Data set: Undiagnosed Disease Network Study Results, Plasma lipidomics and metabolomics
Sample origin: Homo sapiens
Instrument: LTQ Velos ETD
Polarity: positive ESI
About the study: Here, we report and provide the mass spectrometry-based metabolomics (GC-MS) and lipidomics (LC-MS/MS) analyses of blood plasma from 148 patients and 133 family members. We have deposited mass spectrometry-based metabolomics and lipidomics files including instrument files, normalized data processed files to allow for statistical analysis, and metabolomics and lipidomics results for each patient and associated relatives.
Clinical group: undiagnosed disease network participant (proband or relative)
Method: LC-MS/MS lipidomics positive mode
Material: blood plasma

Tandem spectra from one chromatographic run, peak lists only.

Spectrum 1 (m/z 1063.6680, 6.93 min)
104.1068=93.1
105.1100=6.7
146.9817=4.6
184.0732=100.0
483.2483=33.0
484.2511=41.1
485.2537=23.1
502.3289=7.6
520.3395=37.5
526.3281=8.3
542.3216=6.7
543.3243=12.0
544.3380=38.2

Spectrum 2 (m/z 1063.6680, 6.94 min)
483.2396=8.4
484.3160=10.5
485.2063=5.4
502.3919=11.8
520.3073=63.5
526.3110=10.2
534.3618=6.3
542.3246=36.7
543.3278=46.5
544.3245=100.0
558.3415=6.1
623.4146=20.2
647.4395=18.1

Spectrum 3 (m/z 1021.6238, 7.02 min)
461.2659=5.7
483.3217=10.0
485.5331=5.0
502.3041=16.5
504.3637=9.9
516.3746=4.5
520.3604=70.3
522.2786=41.2
542.4026=36.3
543.3687=59.3
544.3314=25.7
546.4421=8.4
547.1106=5.2
567.2819=5.5
575.4197=8.7
599.4417=4.6
741.4968=6.3
783.6101=10.3
899.3781=8.2
918.3483=15.3
939.6246=9.6
960.5204=100.0
961.4915=13.5
962.5884=23.7
1003.6125=7.5
1004.5356=9.0
1012.0139=6.1
1021.6097=85.7

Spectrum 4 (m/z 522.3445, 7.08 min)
184.0513=10.1
185.0514=4.2
461.2195=100.0
502.3414=4.1
503.7329=8.6
504.3853=77.1

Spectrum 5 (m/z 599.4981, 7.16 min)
104.9915=10.0
273.1798=100.0
318.2161=14.2
319.2209=12.5
349.1592=5.6
514.2988=9.2
517.3597=6.6
538.1926=6.0
581.3486=10.1

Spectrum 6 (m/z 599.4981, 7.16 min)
273.1811=48.1
301.3045=8.6
302.3598=5.9
318.3319=14.9
319.3112=30.7
349.4156=11.1
375.2797=20.1
451.4116=5.6
452.3967=6.6
457.4918=5.8
475.4835=6.9
512.5737=5.6
514.4227=15.8
517.4227=18.1
526.4464=10.3
538.3532=45.3
539.4581=8.1
541.2017=19.0
543.4009=9.2
554.3303=7.9
555.6537=6.7
563.5371=8.7
564.3761=5.3
567.5430=16.5
580.6480=28.6
581.4998=100.0
582.5317=19.2
590.9510=10.8

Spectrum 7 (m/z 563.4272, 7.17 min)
247.1668=12.3
339.2502=100.0
563.4274=28.5

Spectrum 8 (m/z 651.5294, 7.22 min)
163.1116=24.1
219.1742=100.0
539.1949=11.3
595.2580=41.5

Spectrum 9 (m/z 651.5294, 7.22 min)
219.1381=34.7
595.2552=100.0
633.3810=8.2
651.5241=13.1

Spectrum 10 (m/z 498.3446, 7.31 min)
184.1136=95.9
185.0862=40.0
186.0874=23.6
478.4305=5.6
479.4211=42.7
480.4094=100.0

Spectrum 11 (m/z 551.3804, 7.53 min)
146.9818=100.0
346.3333=54.2
368.3153=5.4
492.3074=93.5
551.3817=19.0

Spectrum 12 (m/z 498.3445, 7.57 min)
104.1062=6.7
184.0959=28.5
185.1029=10.1
479.3979=100.0
480.3691=46.3

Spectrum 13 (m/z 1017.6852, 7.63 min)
104.1068=14.0
184.0732=100.0
478.3291=4.9
496.3395=25.9
522.3550=6.2

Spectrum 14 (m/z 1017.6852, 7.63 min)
478.3503=19.4
496.3459=100.0
504.3921=11.6
510.3873=9.8
521.7745=6.5
522.3972=96.1
536.3906=6.8
625.4801=40.8
679.4520=5.4

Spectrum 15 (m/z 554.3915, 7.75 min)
495.3346=10.8
496.3460=100.0
537.4198=5.3

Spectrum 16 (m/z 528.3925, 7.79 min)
184.0271=21.3
510.3882=14.5
511.3777=100.0

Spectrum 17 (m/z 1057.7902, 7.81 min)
104.1067=55.1
184.0732=98.4
511.3884=19.3
529.3989=100.0

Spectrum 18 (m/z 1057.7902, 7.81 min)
511.4203=16.4
529.4303=100.0
543.4450=6.6
632.5725=30.6

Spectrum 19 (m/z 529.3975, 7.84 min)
104.1068=41.6
105.1101=9.4
184.0732=100.0
185.0769=22.2
512.3917=10.8

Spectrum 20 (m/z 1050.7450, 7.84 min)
504.3195=15.2
511.3965=16.6
522.3403=95.0
529.3954=100.0
536.3607=5.9
543.3969=5.7
625.4188=28.6
632.5197=30.2

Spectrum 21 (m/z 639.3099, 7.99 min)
337.0234=5.2
338.0269=5.8
339.0283=4.1
393.0860=7.0
394.0891=12.7
395.0915=10.6
526.1833=16.7
527.1857=37.7
582.2462=21.3
583.2487=100.0
639.3110=11.3

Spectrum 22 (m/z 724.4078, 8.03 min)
121.9857=5.4
137.0468=4.6
235.9579=4.7
362.2858=5.1
393.0833=8.1
515.1556=4.4
525.1741=33.8
581.2410=100.0
637.3047=30.9

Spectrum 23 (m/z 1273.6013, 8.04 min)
337.0220=4.3
393.0860=10.3
469.1158=5.0
525.1787=31.0
526.1592=4.5
581.2420=100.0
637.3044=24.5

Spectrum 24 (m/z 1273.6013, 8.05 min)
525.2451=14.2
581.2648=38.9
637.3198=100.0

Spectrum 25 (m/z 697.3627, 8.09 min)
637.3228=100.0
638.3249=53.2
659.2845=10.5
678.6803=4.2

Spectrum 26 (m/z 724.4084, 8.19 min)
621.1697=4.7
637.2977=100.0
638.1477=4.7
639.4323=9.8
641.4434=4.0
642.3181=4.8
663.4455=4.7
664.4637=5.1
665.4012=19.7
666.3917=4.5
674.4518=4.0
675.4688=15.7
690.4333=19.4
692.4725=11.2
706.5049=13.4
707.5769=7.4

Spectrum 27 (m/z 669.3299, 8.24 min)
181.0262=17.1
245.0936=7.3
283.1096=10.8
313.1202=28.5
369.1825=100.0
557.2065=54.5
613.2695=96.2
669.3320=46.5

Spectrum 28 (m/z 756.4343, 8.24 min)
313.1200=10.1
369.1823=48.7
557.2059=28.1
613.2692=94.6
669.3315=100.0

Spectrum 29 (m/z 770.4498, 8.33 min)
610.3036=4.7
667.2807=5.1
668.7063=7.5
669.4286=100.0
685.3018=6.9
688.4526=4.4
710.4686=7.8
711.4008=10.6
712.7458=4.4
751.4136=4.0
752.6053=11.3

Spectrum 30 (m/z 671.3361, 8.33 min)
181.0258=18.2
182.0294=5.3
245.0933=4.7
283.1088=7.6
284.1131=7.7
313.1196=17.9
314.1229=17.3
315.1253=9.4
369.1821=42.7
370.1858=68.8
371.1883=42.6
557.2067=6.9
558.2091=31.8
559.2120=44.0
613.2667=4.3
614.2715=47.4
615.2749=100.0
671.3326=52.0

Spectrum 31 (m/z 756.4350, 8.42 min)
181.0257=5.2
184.0735=5.6
313.1194=10.9
369.1822=52.9
557.2071=26.9
613.2689=96.0
669.3316=100.0

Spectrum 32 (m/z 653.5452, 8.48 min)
184.1440=4.1
185.1561=2.8
335.3165=3.0
372.2626=5.1
373.2159=22.4
375.3041=12.6
394.0744=2.8
511.3886=7.4
529.3538=2.9
533.4185=6.4
541.4261=2.8
563.5629=3.0
568.4741=6.1
569.4162=13.0
571.4214=9.4
573.6195=2.7
577.4456=5.5
583.3886=4.6
593.3280=6.9
595.4168=18.4
597.2843=14.2
609.5574=8.1
617.5482=4.7
621.5688=12.7
635.5079=41.2
636.4904=11.3
645.4584=3.3
653.5376=100.0

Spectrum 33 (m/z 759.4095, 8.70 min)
184.0730=11.6
241.0623=4.5
245.0937=8.2
371.1985=4.9
401.2084=100.0
701.3573=46.1

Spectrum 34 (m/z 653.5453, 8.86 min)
123.0931=4.3
124.8597=4.2
230.0587=4.2
340.9101=5.0
371.1704=7.4
373.1880=100.0
391.1993=9.3
529.3896=14.3
553.1580=4.6

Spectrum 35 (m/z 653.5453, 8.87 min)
371.2286=4.9
373.1301=100.0
375.2212=5.4
511.4915=4.7
515.4503=4.1
529.3834=19.0
571.1429=4.6
577.5822=4.8
595.3416=11.3
609.4849=4.1
617.4464=7.2
621.4094=7.8
635.4982=26.3
636.4910=16.1

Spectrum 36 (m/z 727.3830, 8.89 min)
184.1727=4.0
385.3421=10.6
447.2943=6.0
449.1818=10.4
466.7115=6.5
504.5930=8.5
541.6628=8.1
553.5775=8.6
598.8298=4.2
624.2857=8.1
641.6810=9.7
642.6857=14.9
645.5936=11.5
657.7191=8.6
667.5222=29.7
668.7700=9.0
669.4874=100.0
686.2983=9.9
688.4424=13.2
708.8025=5.3
709.4426=9.0

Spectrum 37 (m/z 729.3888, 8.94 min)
573.5136=4.8
609.3512=4.9
614.2382=13.4
644.4826=26.4
669.3818=16.4
670.3619=100.0
671.2510=58.9
697.3989=4.6

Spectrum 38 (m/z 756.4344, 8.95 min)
181.0263=4.7
283.1094=5.4
313.1200=16.6
369.1822=48.8
557.2061=42.7
613.2689=100.0
669.3314=59.6

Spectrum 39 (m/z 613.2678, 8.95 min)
181.0260=8.1
189.0311=4.5
227.0465=5.9
245.0934=8.6
283.1092=13.1
313.1198=100.0
369.1821=30.2
501.1434=7.6
557.2058=79.5
613.2687=35.9

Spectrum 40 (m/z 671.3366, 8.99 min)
181.0259=18.6
182.0290=4.7
245.0934=7.5
246.0973=5.0
283.1090=7.7
284.1128=6.9
313.1197=18.8
314.1227=18.9
315.1252=9.6
369.1820=45.5
370.1857=69.7
371.1883=41.9
557.2071=7.3
558.2088=34.2
559.2117=44.7
613.2650=4.8
614.2714=48.0
615.2747=100.0
671.3329=48.6

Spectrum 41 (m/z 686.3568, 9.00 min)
90.8610=19.7
124.0584=17.1
127.1169=16.2
145.9371=17.6
184.0729=34.4
210.1333=22.2
218.8964=17.4
249.0325=17.1
266.1129=18.4
287.9064=17.7
313.3828=17.1
343.2210=100.0
344.2250=31.1
365.9793=22.9
428.9986=16.5
447.0880=19.9
461.2777=16.2
495.1237=19.4
503.3774=20.4
661.4514=33.6

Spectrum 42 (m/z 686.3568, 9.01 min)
281.1714=29.3
283.3440=22.4
317.3199=13.8
318.1843=15.5
341.3398=13.7
370.2530=15.2
431.2713=20.8
459.4842=18.2
538.6426=10.7
546.4495=15.6
571.5261=25.0
581.6545=17.5
583.5225=16.3
593.4895=12.8
601.4458=42.2
604.2870=33.2
605.3085=21.1
623.6711=11.2
626.2361=22.4
627.4352=40.1
628.5652=58.9
641.4617=12.9
643.3193=20.5
667.6644=16.7
668.5945=52.0
669.5799=100.0
683.5166=11.1
684.5142=14.7

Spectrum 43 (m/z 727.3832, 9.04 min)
363.9802=10.9
425.0944=5.3
439.2164=5.9
473.4538=5.4
476.3902=12.3
513.2355=4.4
564.4304=9.0
571.4398=17.2
574.4546=13.5
589.2133=12.3
608.4141=19.6
629.6610=10.3
637.3595=14.2
639.1380=16.2
642.4337=37.5
644.8987=4.8
645.5667=15.0
649.2356=11.0
651.6758=21.3
667.5560=33.0
668.4067=20.5
669.4340=100.0
681.0815=5.1
687.6561=11.7
689.2581=16.8
691.4088=11.9
710.4615=5.0
717.4836=9.7

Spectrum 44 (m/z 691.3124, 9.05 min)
184.0732=24.6
185.0770=1.4
691.3122=100.0

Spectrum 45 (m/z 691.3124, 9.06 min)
184.0382=100.0
185.0887=11.7
375.2401=4.8
411.2618=8.8
413.3454=12.0
571.5170=5.5
592.5289=11.4
593.6354=12.8
606.5059=5.0
608.7845=4.4
609.4612=16.4
631.5090=11.3
633.4013=14.7
635.3370=8.7
655.3690=7.8
672.7497=4.9
673.6268=29.1
674.5632=10.2

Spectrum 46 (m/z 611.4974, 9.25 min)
207.0316=9.5
317.2816=6.9
355.0297=39.0
356.0631=48.4
357.4332=8.1
439.4201=10.4
460.2283=8.8
473.3974=30.9
485.4957=7.2
487.4497=17.5
505.3327=8.7
524.4379=33.4
535.5018=7.3
546.3765=9.6
547.3694=7.6
550.5493=8.2
551.3000=23.9
552.4440=13.8
553.3746=42.0
555.3403=15.5
558.5225=6.7
576.4648=25.1
579.4334=45.8
583.4094=8.8
584.5154=9.1
593.5547=100.0
594.6193=20.9
602.3671=8.1

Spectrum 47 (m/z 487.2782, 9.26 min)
146.9317=28.4
341.2850=40.5
363.3463=4.6
431.1625=2.0
443.3255=13.5
451.3693=2.0
469.4072=12.9
487.2750=100.0

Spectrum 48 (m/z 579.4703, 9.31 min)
185.0442=6.1
377.3310=16.0
391.3279=12.7
421.2767=4.7
543.4371=11.3
560.4561=13.8
561.4484=100.0

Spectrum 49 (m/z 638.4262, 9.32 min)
165.0311=13.7
241.0621=6.3
297.1245=6.8
298.1281=5.4
353.1873=49.6
354.1908=62.7
525.2191=6.2
526.2233=21.6
581.2820=11.1
582.2002=4.1
582.2851=100.0

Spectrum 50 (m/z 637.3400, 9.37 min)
165.0311=12.9
241.0624=7.7
297.1247=12.6
353.1873=100.0
525.2205=25.1
581.1982=6.1
581.2824=96.5
637.3425=98.3

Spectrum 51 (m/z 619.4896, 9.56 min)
337.1927=5.8
339.2117=100.0
619.4808=90.6
